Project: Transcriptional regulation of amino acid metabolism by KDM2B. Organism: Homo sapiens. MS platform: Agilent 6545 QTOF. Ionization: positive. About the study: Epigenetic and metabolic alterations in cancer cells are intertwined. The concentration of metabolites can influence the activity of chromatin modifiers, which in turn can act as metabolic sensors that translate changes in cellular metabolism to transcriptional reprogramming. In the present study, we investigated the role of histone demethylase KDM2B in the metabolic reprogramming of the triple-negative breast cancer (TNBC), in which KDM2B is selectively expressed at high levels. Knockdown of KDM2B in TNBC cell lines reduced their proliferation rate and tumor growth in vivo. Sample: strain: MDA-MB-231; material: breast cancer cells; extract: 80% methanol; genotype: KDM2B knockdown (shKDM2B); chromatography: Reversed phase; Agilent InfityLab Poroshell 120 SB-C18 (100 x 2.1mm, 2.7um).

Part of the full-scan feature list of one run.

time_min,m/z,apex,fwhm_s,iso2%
5.10,280.1284,3.4e5,5,-
5.10,197.1280,2.4e5,4,-
5.11,243.1818,3.4e5,6,-
5.11,131.0700,3.2e5,6,-
5.11,384.1776,2.0e5,6,-
5.13,367.1487,4.6e5,6,-
5.16,165.1119,2.0e5,4,-
5.17,232.1538,2.5e5,27,-
5.19,200.0912,2.1e5,4,-
5.22,158.0835,5.7e5,6,-
5.22,294.1441,4.9e5,4,-
5.23,305.0209,1.0e6,5,22
5.23,118.0651,9.3e5,3,-
5.23,144.0804,9.3e5,4,-
5.23,227.0785,9.0e5,5,-
5.23,304.0135,7.8e5,5,-
5.23,250.1543,2.9e5,3,-
5.23,143.0720,2.1e5,5,-
5.23,258.0076,1.6e5,5,-
5.24,289.0486,5.3e5,5,-
5.24,203.0811,3.0e5,5,-
5.24,336.0396,2.9e5,5,-
5.24,167.1539,2.1e5,48,-
5.24,295.1647,1.9e5,3,-
5.24,237.0865,1.9e5,4,-
5.24,221.0917,1.9e5,6,-
5.24,152.0701,1.5e5,15,-
5.29,231.1697,4.2e5,6,-
5.31,127.0387,4.2e5,204,-
5.31,229.1175,2.4e5,4,-
5.32,136.1116,3.1e5,3,-
5.32,428.7472,2.3e5,4,-
5.32,338.2041,1.8e5,4,-
5.34,153.1383,1.7e5,3,-
5.36,237.1226,5.5e5,4,-
5.37,234.0789,3.9e5,4,-
5.38,136.0614,6.6e5,5,-
5.38,324.0926,6.4e5,4,-
5.38,323.0962,1.7e5,4,-
5.39,144.0651,1.4e6,5,-
5.39,253.1208,1.3e6,5,-
5.39,190.0529,3.1e5,4,-
5.39,338.1084,2.9e5,3,-
5.39,86.0605,2.9e5,363,-
5.40,340.0866,2.9e5,5,-
5.40,328.1069,1.7e5,5,-
5.40,354.1028,1.6e5,5,-
5.43,109.1013,2.0e5,49,-
5.44,267.1329,5.8e5,4,-
5.45,281.1126,5.8e5,4,-
5.45,117.1022,5.6e5,235,-
5.45,310.1482,2.0e5,4,-
5.46,152.1279,4.6e5,4,-
5.46,180.1589,3.7e5,4,-
5.49,192.0648,6.7e5,4,-
5.49,308.8982,1.7e5,127,-
5.50,136.0213,2.7e5,13,-
5.52,295.1285,9.9e5,5,2
5.52,270.1541,2.1e5,6,-
5.53,136.9892,1.4e6,346,-
5.53,177.9800,2.7e5,68,-
5.54,161.9808,4.1e5,301,-
5.54,235.1686,1.9e5,22,-
5.56,284.2056,4.2e5,4,-
5.56,111.0805,1.6e5,6,-
5.59,136.0614,2.5e5,5,-
5.59,234.1332,1.8e5,12,-
5.60,125.0388,2.3e5,320,-
5.63,160.0421,1.2e6,5,-
5.63,178.0526,5.5e5,4,-
5.63,195.0793,1.9e5,3,-
5.64,393.1793,6.2e5,4,-
5.65,234.0789,2.1e5,4,-
5.66,261.1439,7.2e5,5,-
5.66,109.0316,1.8e5,13,-
5.69,258.6621,5.1e5,7,-
5.72,279.1362,5.4e5,4,-
5.73,118.0862,4.6e5,472,-
5.73,136.0614,2.5e5,38,-
5.78,204.1222,2.6e5,18,-
5.78,172.0319,1.7e5,128,-
5.79,269.0948,2.1e5,4,-
5.79,216.1952,1.7e5,141,-
5.80,181.0376,1.8e5,5,-
5.83,247.0740,1.9e5,6,-
5.84,420.7011,2.5e5,4,-
5.87,120.0806,5.0e5,4,-
5.89,130.1589,1.4e6,6,-
5.89,160.1328,6.0e5,5,-
5.89,129.0909,5.7e5,6,-
5.91,302.1590,2.0e5,53,-
5.96,261.1439,1.0e6,5,-
5.96,246.1694,5.8e5,5,-
5.98,143.1064,2.5e5,15,-
5.99,103.1311,1.6e5,37,-
6.00,167.1176,2.8e5,4,-
6.03,105.0336,1.2e6,4,-
6.03,225.1225,5.0e5,4,-
6.03,109.0648,2.2e5,27,-
6.04,217.0964,4.0e5,4,-
6.04,457.2514,1.9e5,5,-
6.05,205.1542,5.0e5,4,-
6.07,116.0706,9.3e5,414,-
6.07,103.0866,3.8e5,13,-
6.07,264.1434,2.6e5,23,-
6.07,292.1742,2.4e5,141,-
6.11,104.9635,3.7e5,98,-
6.16,354.1745,1.9e5,4,-
6.19,424.1701,4.1e5,4,-
6.19,172.0057,3.5e5,4,-
6.19,218.1378,2.4e5,85,-
6.19,254.1016,2.0e5,4,-
6.20,533.7795,2.1e5,4,-
6.21,413.1403,2.2e5,4,-
6.26,221.5766,4.4e5,4,-
6.27,314.1797,2.5e5,6,-
6.28,295.1285,3.8e5,4,-
6.30,653.3058,4.2e5,4,-
6.30,283.1746,4.1e5,11,-
6.30,329.1487,2.0e5,4,-
6.30,185.0802,1.9e5,6,-
6.30,328.2322,1.7e5,8,-
6.30,172.0319,1.7e5,136,-
6.32,230.1381,1.9e5,28,-
6.33,245.1851,2.0e5,5,-
6.34,260.1483,3.1e5,30,-
6.38,136.0753,4.2e5,4,-
6.39,305.1871,9.9e5,4,-
6.39,279.1904,7.2e5,4,-
6.39,260.1293,6.4e5,4,-
6.39,261.1260,2.2e5,4,-
6.39,259.1329,1.7e5,3,-
6.41,786.1642,3.3e5,7,8
6.44,168.9797,2.5e5,225,-
6.44,119.9866,1.6e5,123,-
6.45,166.9845,6.0e5,250,-
6.46,409.2075,3.5e5,4,-
6.46,149.9971,2.0e5,310,-
6.48,175.9847,8.3e5,416,-
6.48,185.9735,5.0e5,156,-
6.48,177.9801,3.5e5,394,-
6.48,91.0393,2.7e5,104,-
6.48,191.9714,2.3e5,116,-
6.48,381.1866,1.6e5,4,-
6.50,205.9873,3.3e5,126,-
6.51,194.0070,4.2e5,106,-
6.51,701.3319,1.7e5,4,-
6.53,364.7019,3.1e5,6,-
6.54,260.1482,3.2e5,35,-
6.58,180.1015,2.5e5,6,-
6.64,251.6648,6.1e5,4,-
6.64,332.2062,5.0e5,30,-
6.64,304.1746,4.9e5,66,-
6.64,502.3218,2.4e5,4,-
6.64,276.1796,2.3e5,6,-
6.65,235.1798,4.7e5,21,-
6.65,392.1799,3.2e5,4,-
6.67,91.0545,4.0e5,5,-
6.68,143.1064,1.7e5,21,-
6.68,152.0702,1.5e5,448,-
6.70,287.0800,8.5e5,20,-
6.70,158.1535,2.7e5,148,-
6.71,149.1168,3.4e5,4,-
6.71,276.1437,2.9e5,42,-
6.72,442.5924,4.8e5,4,-
6.72,190.1069,4.0e5,5,-
6.73,332.1375,3.8e5,5,-
6.73,301.1867,1.7e5,4,-
6.74,415.2272,1.8e5,4,-
6.75,169.0854,4.4e5,49,-
6.75,109.0648,2.0e5,22,-
6.77,290.1586,1.1e6,30,-
6.81,194.1172,4.5e5,9,-
6.81,111.0805,3.7e5,58,-
6.81,188.1277,3.0e5,56,-
6.81,153.0907,2.7e5,193,-
6.81,216.1590,2.7e5,20,-
6.82,220.1175,9.8e5,9,-
6.84,197.0056,2.3e5,25,-
6.87,245.1851,1.0e6,4,-
6.88,457.1111,5.4e5,5,-
6.88,327.2005,4.0e5,8,-
6.88,358.2059,3.4e5,7,-
6.88,319.1934,2.8e5,26,-
6.90,97.0651,2.9e5,35,-
6.90,372.2587,2.2e5,7,-
6.92,332.2062,3.9e5,12,-
6.92,320.2058,2.6e5,54,-
6.92,316.2260,1.6e5,177,-
6.93,262.1644,6.1e5,66,-
6.93,136.0616,2.2e5,20,-
6.94,280.1747,1.7e5,4,-
6.95,194.1745,1.1e6,6,-
6.95,276.1797,3.5e5,20,-
6.95,328.1423,3.4e5,4,-
6.95,180.0803,2.7e5,23,-
6.95,243.1334,2.6e5,4,-
6.97,166.1435,7.5e5,6,-
6.98,131.1065,3.1e5,5,-
6.99,219.1121,1.2e6,4,-
6.99,95.0857,4.5e5,11,-
6.99,202.0858,3.3e5,4,-
7.04,232.1538,3.7e5,39,-
7.04,178.0858,2.2e5,31,-
7.04,639.9316,2.0e5,6,-
7.04,640.1327,1.9e5,4,-
7.04,450.7600,1.8e5,4,-
7.05,799.6635,1.9e5,6,-
7.06,166.0860,1.6e5,4,-
7.11,246.1694,1.7e5,4,-
7.12,320.1692,2.0e5,6,-
7.13,149.1168,1.2e6,4,-
7.13,192.1014,7.5e5,24,-
7.13,166.1434,3.7e5,4,-
7.13,165.9876,1.7e5,5,-
7.18,302.2068,2.4e5,3,-
7.19,138.0909,2.2e5,43,-
7.19,307.1316,2.1e5,7,-
7.19,240.0862,2.0e5,26,-
7.19,200.2002,1.9e5,83,-
7.20,306.1899,6.2e5,44,-
7.20,194.0070,4.0e5,162,-
7.20,278.1589,3.3e5,51,-
7.20,246.1327,1.5e5,4,-
7.21,145.1221,2.0e5,7,-
7.22,457.2650,5.5e5,5,-
7.22,166.0857,1.6e5,4,-
7.24,210.1344,1.2e6,5,-
7.25,459.2540,2.4e5,4,-
7.25,143.1064,2.0e5,53,-
7.27,254.1011,3.7e5,4,-
7.27,197.0100,2.2e5,18,-
7.28,133.1010,1.2e6,19,-
7.28,257.1135,2.9e5,4,-
7.29,243.1334,4.8e5,4,-
7.32,197.0055,1.9e5,6,-
7.33,587.2347,2.9e5,5,-
7.34,136.0213,2.4e5,11,-
7.34,240.1223,1.7e5,4,-
7.39,307.1311,1.9e5,5,-
7.41,294.1906,6.5e5,76,-
7.41,402.2326,3.8e5,5,15
7.41,130.9874,2.1e5,311,-
7.41,166.0857,1.6e5,12,-
7.42,371.2268,4.3e5,5,-
7.42,416.2840,2.7e5,5,-
7.42,432.2587,2.1e5,5,-
7.44,193.1430,1.7e5,5,-
7.45,294.9192,3.8e5,249,-
7.45,494.2336,1.6e5,4,-
7.46,314.7099,3.6e5,5,-
7.48,377.1446,4.4e5,4,-
7.48,308.7900,3.1e5,11,-
7.49,376.2319,7.2e5,12,-
7.49,90.0917,2.1e5,478,-
7.51,348.2011,4.4e5,17,-
7.51,197.0101,2.1e5,23,-
7.51,256.0356,1.7e5,5,-
7.52,272.1486,3.4e5,30,-
7.52,246.1327,1.8e5,9,-
7.54,300.1796,2.8e5,50,-
7.54,91.0393,2.7e5,146,-
7.54,316.1744,1.9e5,35,-
7.55,149.1168,8.6e5,4,-
7.55,197.0059,2.2e5,5,-
7.58,681.3515,3.8e5,11,-
7.58,165.9877,1.8e5,14,-
7.59,953.4877,1.0e6,6,-
7.59,953.6900,9.9e5,5,-
7.59,953.2889,7.7e5,12,-
7.59,953.8879,6.6e5,6,-
7.59,794.9066,6.0e5,6,-
7.59,794.7427,6.0e5,11,-
7.59,954.0882,4.4e5,6,-
7.59,795.2415,2.6e5,6,-
7.59,596.4334,1.8e5,4,-
7.59,1191.6082,1.8e5,10,-
7.59,597.9354,1.6e5,5,-
7.60,950.2903,1.1e6,5,-
7.60,950.0899,9.7e5,5,-
7.60,792.0762,8.6e5,5,-
7.60,950.8888,6.1e5,4,-
7.60,792.4095,5.1e5,5,-
7.60,949.8884,4.3e5,5,-
7.60,679.2089,4.1e5,4,-
7.60,681.4938,3.6e5,8,-
7.60,996.7004,3.3e5,6,-
7.60,679.3515,3.1e5,5,-
7.60,996.5026,2.8e5,5,-
7.60,681.6370,2.7e5,4,-
7.60,594.4324,2.6e5,5,-
7.60,993.3045,2.4e5,5,-
7.60,830.7543,2.1e5,7,-
7.60,997.1022,2.1e5,6,-
7.61,950.4883,1.3e6,4,-
7.61,950.6874,8.0e5,5,-
7.61,791.9071,7.6e5,6,-
7.61,679.0662,5.1e5,6,-
7.61,678.9225,5.0e5,5,-
7.61,993.7042,4.6e5,5,-
7.61,993.5052,4.3e5,5,-
7.61,1187.6069,4.3e5,6,-
7.61,594.3089,3.3e5,4,-
7.61,828.0876,3.1e5,5,-
7.61,996.9010,3.0e5,6,-
7.61,791.7404,3.0e5,6,-
7.61,993.9065,2.9e5,5,-
7.61,679.4944,2.8e5,4,-
7.61,1187.3603,2.5e5,4,-
7.61,827.9207,2.4e5,5,-
7.61,594.5592,2.4e5,4,-
7.61,594.1830,2.4e5,4,-
7.61,709.9336,2.2e5,4,-
7.61,994.1047,2.0e5,4,-
7.61,596.3082,1.9e5,11,-
7.61,997.3040,1.8e5,6,-
7.61,709.7898,1.7e5,4,-
7.61,828.4223,1.7e5,5,-
7.61,678.7785,1.7e5,6,-
7.61,1187.1100,1.6e5,4,-
7.65,353.1154,7.4e5,4,-
7.65,244.1534,1.9e5,37,-
7.66,279.1692,2.9e5,4,-
7.68,681.2102,3.8e5,6,-
7.68,260.1849,3.7e5,5,-
7.68,503.2805,2.4e5,4,-
7.68,598.3104,2.2e5,4,-
7.68,596.0598,1.8e5,8,-
7.68,166.0858,1.7e5,16,-
7.68,372.2211,1.6e5,5,-
7.69,956.2927,1.4e6,4,-
7.69,956.4899,1.2e6,4,-
7.69,956.0904,1.0e6,4,-
7.69,956.6932,8.3e5,4,-
7.69,953.0903,8.2e5,6,-
7.69,797.0771,8.2e5,4,-
7.69,794.4119,6.8e5,6,-
7.69,952.8908,6.5e5,6,-
7.69,796.9085,5.9e5,4,-
7.69,794.2429,5.1e5,6,-
7.69,288.1799,5.1e5,36,-
7.69,797.4102,4.9e5,5,-
7.69,956.8918,4.7e5,4,-
7.69,681.0678,4.5e5,6,-
7.69,952.6905,4.3e5,4,-
7.69,683.4962,4.2e5,4,-
7.69,683.3537,3.9e5,4,-
7.69,959.2949,3.5e5,3,-
7.69,959.0926,3.4e5,4,-
7.69,955.8879,3.3e5,4,-
7.69,683.2099,3.2e5,4,-
7.69,794.0760,2.9e5,4,-
7.69,598.0597,2.9e5,3,-
7.69,598.1853,2.7e5,4,-
7.69,680.9248,2.6e5,6,-
7.69,683.6385,2.4e5,3,-
7.69,958.8934,2.3e5,3,-
7.69,596.1857,2.2e5,4,-
7.69,316.2112,2.2e5,14,-
7.69,683.7819,1.9e5,4,-
7.69,797.7457,1.9e5,4,-
7.69,1191.1141,1.9e5,6,-
7.69,959.4921,1.8e5,4,-
7.69,796.7429,1.8e5,6,-
7.69,799.2441,1.6e5,2,-
7.69,683.0659,1.5e5,3,-
7.73,257.1849,1.8e5,10,-
7.74,483.2258,2.4e5,4,-
7.74,139.0750,2.3e5,215,-
7.74,253.2433,1.8e5,10,-
7.74,341.1156,1.7e5,4,-
7.75,185.1643,1.7e5,8,-
7.78,646.6256,1.0e6,4,-
7.78,378.3579,8.4e5,12,-
7.78,646.7700,7.1e5,4,-
7.78,904.6718,7.0e5,6,-
7.78,646.9120,6.5e5,4,-
7.78,566.0480,6.0e5,6,-
7.78,1130.8390,5.4e5,5,-
7.78,566.1741,5.2e5,5,-
7.78,593.4338,4.1e5,4,-
7.78,155.1064,2.2e5,182,-
7.78,756.5603,1.9e5,6,-
7.78,566.4242,1.9e5,4,-
7.78,1130.3365,1.6e5,6,-
7.79,677.7799,1.3e6,4,-
7.79,593.0572,1.3e6,6,-
7.79,592.8070,1.3e6,4,-
7.79,1184.8587,1.1e6,5,-
7.79,904.8717,1.1e6,4,-
7.79,947.6848,1.1e6,4,-
7.79,948.6889,1.0e6,5,-
7.79,593.1837,1.0e6,5,-
7.79,1184.6061,8.7e5,4,-
7.79,789.9068,8.6e5,5,-
7.79,565.9232,8.5e5,4,-
7.79,646.4819,8.3e5,5,-
7.79,677.9223,8.2e5,5,-
7.79,905.0715,8.2e5,4,-
7.79,1185.3572,7.8e5,4,-
